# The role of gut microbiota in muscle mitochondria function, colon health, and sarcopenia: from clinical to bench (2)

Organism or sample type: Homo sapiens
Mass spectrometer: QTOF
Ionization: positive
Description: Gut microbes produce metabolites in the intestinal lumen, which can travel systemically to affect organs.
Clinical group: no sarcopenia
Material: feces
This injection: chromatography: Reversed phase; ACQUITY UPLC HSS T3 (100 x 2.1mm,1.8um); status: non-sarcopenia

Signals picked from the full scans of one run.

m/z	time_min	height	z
208.1	1.67	4.1e2	-
142.1	1.67	3.9e2	-
242.1	1.67	3.2e2	-
321.2	1.68	9.6e2	-
71.0	1.68	8.9e2	-
103.0	1.68	7.5e2	-
242.2	1.68	3.5e2	-
301.2	1.68	3.2e2	-
312.2	1.69	6.5e2	-
303.1	1.69	3.1e2	-
297.2	1.69	2.5e2	-
233.1	1.69	1.3e3	-
206.1	1.69	6.7e2	-
172.0	1.69	6.4e2	-
137.0	1.69	5.7e2	-
119.0	1.69	4.2e2	-
354.0	1.69	3.7e2	-
231.0	1.69	3.6e2	-
266.1	1.69	3.2e2	-
212.1	1.70	6.7e2	-
172.0	1.70	6.5e2	-
113.1	1.70	4.5e2	-
175.1	1.70	4.2e2	-
329.2	1.70	3.2e2	-
224.1	1.71	1.0e3	-
246.0	1.71	9.7e2	-
312.2	1.71	9.4e2	-
353.2	1.71	4.2e2	-
241.1	1.71	3.9e2	-
189.1	1.72	2.2e3	-
132.1	1.72	2.2e3	-
171.0	1.72	2.1e3	-
55.1	1.72	1.7e3	-
299.2	1.72	1.4e3	1
214.1	1.72	1.2e3	-
143.1	1.72	7.3e2	-
175.0	1.72	7.2e2	-
240.1	1.72	6.7e2	-
311.2	1.72	6.0e2	-
88.0	1.72	5.9e2	-
87.1	1.72	4.7e2	-
111.1	1.72	4.4e2	-
267.2	1.72	3.9e2	-
217.1	1.72	3.9e2	-
340.2	1.72	3.6e2	-
323.2	1.72	3.2e2	-
276.1	1.72	3.1e2	-
81.1	1.72	2.9e2	-
219.1	1.73	1.7e3	-
209.1	1.73	1.1e3	-
122.1	1.73	4.3e2	-
101.1	1.74	8.9e2	-
312.2	1.74	7.9e2	-
57.0	1.74	5.0e2	-
325.2	1.74	4.4e2	-
55.1	1.74	1.8e3	-
396.3	1.74	1.2e3	-
235.1	1.74	9.2e2	-
319.2	1.74	5.9e2	-
170.1	1.74	5.3e2	-
166.1	1.74	4.5e2	-
287.2	1.74	4.5e2	-
320.1	1.74	3.7e2	-
375.2	1.74	3.6e2	-
234.2	1.74	3.5e2	-
232.0	1.75	1.3e3	-
258.1	1.75	1.1e3	-
329.2	1.75	5.8e2	-
88.1	1.75	5.0e2	-
318.1	1.75	4.1e2	-
244.2	1.76	2.2e3	-
215.1	1.76	1.1e3	-
143.0	1.76	7.8e2	-
133.0	1.76	4.1e2	-
128.0	1.76	2.7e2	-
362.2	1.77	1.5e3	1
209.1	1.77	1.2e3	-
279.1	1.77	3.4e2	-
94.0	1.77	2.8e2	-
249.1	1.78	1.1e3	-
170.1	1.78	4.8e2	-
283.2	1.78	4.7e2	-
69.1	1.78	4.4e2	-
343.2	1.79	1.3e3	-
103.1	1.79	1.1e3	-
141.0	1.79	6.0e2	-
224.1	1.79	4.9e2	-
236.1	1.79	3.0e2	-
327.2	1.79	4.2e2	-
119.0	1.79	3.4e2	-
149.1	1.80	1.2e3	-
204.0	1.80	1.0e3	-
91.1	1.80	1.0e3	-
93.1	1.80	8.2e2	-
248.1	1.80	4.0e2	-
280.0	1.80	4.0e2	-
195.1	1.80	3.1e2	-
152.1	1.80	2.7e2	-
107.0	1.81	1.9e3	-
79.1	1.81	1.0e3	-
339.0	1.81	6.7e2	-
238.1	1.81	5.5e2	-
268.1	1.81	4.1e2	-
324.2	1.81	3.6e2	-
77.0	1.82	2.2e3	-
283.1	1.82	3.5e2	-
275.2	1.83	1.1e3	-
227.1	1.83	1.0e3	-
254.1	1.83	3.4e2	-
266.1	1.84	1.1e3	-
198.1	1.84	5.5e2	-
335.1	1.84	5.1e2	-
390.7	1.84	3.6e2	-
204.2	1.84	1.4e3	-
148.1	1.84	1.4e3	-
81.0	1.84	7.7e2	-
314.2	1.84	5.7e2	-
143.1	1.84	4.4e2	-
325.2	1.84	4.2e2	-
241.1	1.84	3.1e2	-
188.1	1.85	7.3e2	-
110.1	1.85	5.2e2	-
143.1	1.85	5.1e2	-
140.1	1.85	5.0e2	-
188.0	1.85	3.5e2	-
253.2	1.86	1.8e3	1
243.1	1.86	1.0e3	-
351.2	1.86	7.4e2	-
145.2	1.86	7.4e2	-
316.2	1.86	7.1e2	-
141.0	1.86	6.1e2	-
309.2	1.86	4.1e2	-
132.1	1.87	1.6e3	-
169.1	1.87	1.1e3	-
165.1	1.87	5.8e2	-
281.1	1.88	2.3e3	-
223.1	1.88	1.0e3	-
213.1	1.88	7.8e2	-
110.1	1.88	7.2e2	-
265.1	1.88	7.1e2	-
256.1	1.88	5.3e2	-
125.0	1.88	5.0e2	-
117.1	1.88	4.2e2	-
278.2	1.88	4.0e2	-
285.1	1.88	3.9e2	-
297.1	1.88	3.7e2	-
356.0	1.88	3.3e2	-
250.1	1.88	3.0e2	-
481.2	1.88	3.0e2	-
203.1	1.89	2.1e3	-
169.1	1.89	1.8e3	-
344.1	1.89	8.9e2	-
309.2	1.89	4.6e2	-
297.2	1.89	4.2e2	-
139.1	1.89	4.0e2	-
325.2	1.89	3.3e2	-
158.0	1.89	3.1e2	-
243.1	1.89	1.4e3	-
299.2	1.89	9.9e2	-
261.1	1.89	9.8e2	-
175.0	1.89	7.4e2	-
165.1	1.89	6.2e2	-
53.0	1.89	5.7e2	-
370.1	1.89	5.6e2	-
116.0	1.89	3.6e2	-
231.2	1.89	3.1e2	-
81.1	1.89	3.0e2	-
342.2	1.89	2.6e2	-
238.1	1.90	1.6e3	-
228.1	1.90	6.2e2	-
323.2	1.90	3.4e2	-
393.2	1.90	3.3e2	-
315.2	1.90	2.9e2	-
267.1	1.91	8.9e2	-
287.2	1.91	7.2e2	-
271.2	1.91	4.4e2	-
318.2	1.91	3.8e2	-
61.5	1.91	2.5e2	-
240.1	1.92	5.1e2	-
200.1	1.92	4.1e2	-
265.1	1.92	4.1e2	-
194.1	1.92	3.7e2	-
94.0	1.92	3.2e2	-
223.1	1.93	1.6e3	-
101.1	1.93	1.0e3	-
240.1	1.93	7.4e2	-
293.1	1.93	5.2e2	-
290.2	1.93	4.9e2	-
277.1	1.93	2.4e3	-
255.1	1.93	2.1e3	1
313.2	1.93	1.2e3	-
143.0	1.93	8.2e2	-
229.1	1.93	5.2e2	-
177.9	1.93	4.2e2	-
128.0	1.93	2.7e2	-
219.1	1.94	2.4e3	1
200.0	1.94	8.7e2	-
71.0	1.94	7.0e2	-
272.9	1.94	6.0e2	-
82.1	1.94	5.9e2	-
340.2	1.94	3.7e2	-
357.2	1.94	3.7e2	-
291.2	1.95	5.2e2	-
214.0	1.95	3.9e2	-
295.1	1.95	3.8e2	-
215.2	1.96	9.6e2	-
180.1	1.96	6.6e2	-
69.5	1.96	6.3e2	-
241.2	1.96	6.2e2	-
323.2	1.96	4.2e2	-
201.0	1.96	3.7e2	-
129.0	1.96	3.4e2	-
199.1	1.97	2.3e3	-
332.1	1.97	1.6e3	-
213.1	1.97	1.1e3	1
113.0	1.97	7.3e2	-
390.7	1.97	5.1e2	-
85.0	1.97	3.7e2	-
72.1	1.98	6.8e2	-
144.1	1.98	4.0e2	-
297.1	1.98	3.9e2	-
101.1	1.98	2.0e3	-
184.1	1.98	1.0e3	-
226.1	1.98	7.2e2	-
169.1	1.98	4.1e2	-
194.1	1.98	3.6e2	-
317.2	1.98	2.7e2	-
229.1	1.99	3.4e2	-
137.0	1.99	3.2e2	-
481.2	1.99	2.8e2	-
240.1	2.00	1.2e3	-
235.1	2.00	9.4e2	-
108.1	2.00	7.6e2	-
253.2	2.00	7.3e2	-
199.1	2.00	5.5e2	-
311.1	2.00	3.8e2	-
249.1	2.00	3.2e2	-
355.2	2.01	1.9e3	1
159.1	2.01	1.4e3	-
227.1	2.01	1.2e3	-
201.2	2.01	1.0e3	-
156.1	2.01	9.2e2	-
262.1	2.01	5.8e2	-
123.1	2.01	4.8e2	-
177.0	2.01	4.1e2	-
274.1	2.01	4.0e2	-
116.1	2.01	3.8e2	-
101.1	2.02	2.0e3	-
265.2	2.02	8.8e2	-
448.2	2.02	7.4e2	-
89.1	2.02	4.4e2	-
280.1	2.02	4.1e2	-
212.0	2.02	3.7e2	-
171.0	2.03	1.7e3	-
118.1	2.03	8.0e2	-
142.1	2.03	7.3e2	-
243.1	2.03	7.0e2	-
71.0	2.03	3.5e2	-
393.2	2.03	4.0e2	-
351.2	2.03	3.6e2	-
401.2	2.04	9.6e2	-
254.1	2.04	5.6e2	-
101.1	2.04	4.9e2	-
172.1	2.04	4.8e2	-
160.1	2.05	2.2e3	-
316.2	2.05	1.6e3	-
212.1	2.05	1.0e3	-
129.5	2.05	7.1e2	-
168.1	2.05	6.1e2	-
128.1	2.05	5.8e2	-
116.0	2.05	3.3e2	-
146.1	2.06	2.1e3	-
202.1	2.06	1.6e3	-
90.1	2.06	1.4e3	-
461.2	2.06	1.4e3	-
237.2	2.06	1.2e3	-
246.1	2.06	9.2e2	-
84.1	2.06	7.8e2	-
196.1	2.06	6.1e2	-
190.1	2.06	6.0e2	-
333.1	2.06	5.2e2	-
254.1	2.06	5.2e2	-
308.2	2.06	4.8e2	-
305.2	2.06	3.6e2	-
236.1	2.06	2.9e2	-
203.2	2.07	8.3e2	-
143.0	2.07	6.6e2	-
70.1	2.07	5.2e2	-
141.0	2.07	5.2e2	-
104.1	2.07	4.1e2	-
299.2	2.07	3.9e2	-
225.1	2.08	1.6e3	-
301.2	2.08	1.0e3	-
244.2	2.08	1.0e3	-
222.1	2.08	6.6e2	-
234.1	2.08	4.2e2	-
144.1	2.08	3.5e2	-
85.1	2.08	2.3e2	-
269.2	2.08	2.1e3	1
71.1	2.08	1.2e3	-
125.0	2.08	4.2e2	-
155.0	2.09	2.4e3	-
263.1	2.09	1.8e3	-
342.0	2.09	6.1e2	-
359.3	2.09	4.4e2	-
207.1	2.09	3.8e2	-
360.0	2.10	1.3e3	-
113.0	2.10	9.7e2	-
354.1	2.10	9.0e2	-
190.0	2.11	1.2e3	-
204.1	2.11	6.5e2	-
315.2	2.11	4.9e2	-
366.2	2.11	3.6e2	-
376.0	2.11	3.0e2	-
270.1	2.12	1.9e3	-
213.1	2.12	5.2e2	-
389.2	2.12	2.7e2	-
197.1	2.13	1.4e3	-
125.0	2.13	4.3e2	-
126.1	2.13	3.9e2	-
312.2	2.13	2.8e2	-
191.0	2.13	1.2e3	-
269.2	2.13	7.2e2	-
363.2	2.13	5.0e2	-
116.1	2.13	3.8e2	-
127.1	2.13	3.6e2	-
271.1	2.14	9.6e2	-
293.1	2.14	6.4e2	-
298.2	2.14	5.9e2	-
239.1	2.14	5.9e2	-
199.1	2.14	4.9e2	-
385.2	2.14	3.3e2	-
136.9	2.14	3.0e2	-
341.2	2.15	9.3e2	-
252.1	2.15	5.0e2	-
375.2	2.15	3.6e2	-
181.1	2.16	1.7e3	-
265.2	2.16	1.6e3	1
293.1	2.16	1.3e3	1
260.1	2.16	1.0e3	-
200.1	2.16	4.5e2	-
332.0	2.16	3.0e2	-
213.1	2.17	1.7e3	-
185.1	2.17	9.6e2	-
214.1	2.17	4.6e2	-
182.1	2.17	4.4e2	-
164.1	2.17	4.4e2	-
118.1	2.17	4.3e2	-
257.1	2.17	2.8e2	-
359.2	2.17	2.7e2	-
309.1	2.17	2.7e2	-
253.2	2.18	1.9e3	-
116.0	2.18	4.5e2	-
324.1	2.18	3.6e2	-
139.1	2.18	3.5e2	-
211.1	2.18	2.9e2	-
72.1	2.18	1.7e3	-
173.2	2.18	1.4e3	-
258.2	2.18	1.2e3	-
383.3	2.18	6.5e2	-
203.2	2.18	5.0e2	-
144.1	2.18	4.6e2	-
160.1	2.18	4.2e2	-
95.1	2.18	3.2e2	-
327.2	2.19	1.1e3	-
84.1	2.19	6.2e2	-
154.1	2.19	4.8e2	-
81.1	2.19	4.1e2	-
199.1	2.19	4.0e2	-
190.1	2.20	1.4e3	-
212.1	2.20	1.3e3	-
141.1	2.20	5.6e2	-
257.1	2.20	4.9e2	-
194.0	2.20	4.2e2	-
220.1	2.20	3.6e2	-
328.1	2.21	1.3e3	-
264.2	2.21	1.2e3	-
245.2	2.21	6.8e2	-
196.1	2.21	6.1e2	-
197.1	2.21	5.2e2	-
330.1	2.21	5.1e2	-
354.2	2.21	4.8e2	-
137.0	2.21	3.1e2	-
237.1	2.22	1.6e3	-
173.2	2.22	8.3e2	-
297.1	2.22	7.1e2	-
218.1	2.22	6.4e2	-
111.0	2.22	6.0e2	-
304.2	2.22	3.4e2	-
291.1	2.22	3.0e2	-
195.1	2.23	1.2e3	-
282.2	2.23	6.6e2	-
175.1	2.23	5.2e2	-
196.1	2.23	5.1e2	-
148.1	2.23	5.1e2	-
127.0	2.23	3.0e2	-
276.1	2.23	1.9e3	-
255.1	2.23	1.6e3	-
225.1	2.23	8.9e2	-
227.1	2.23	5.6e2	-
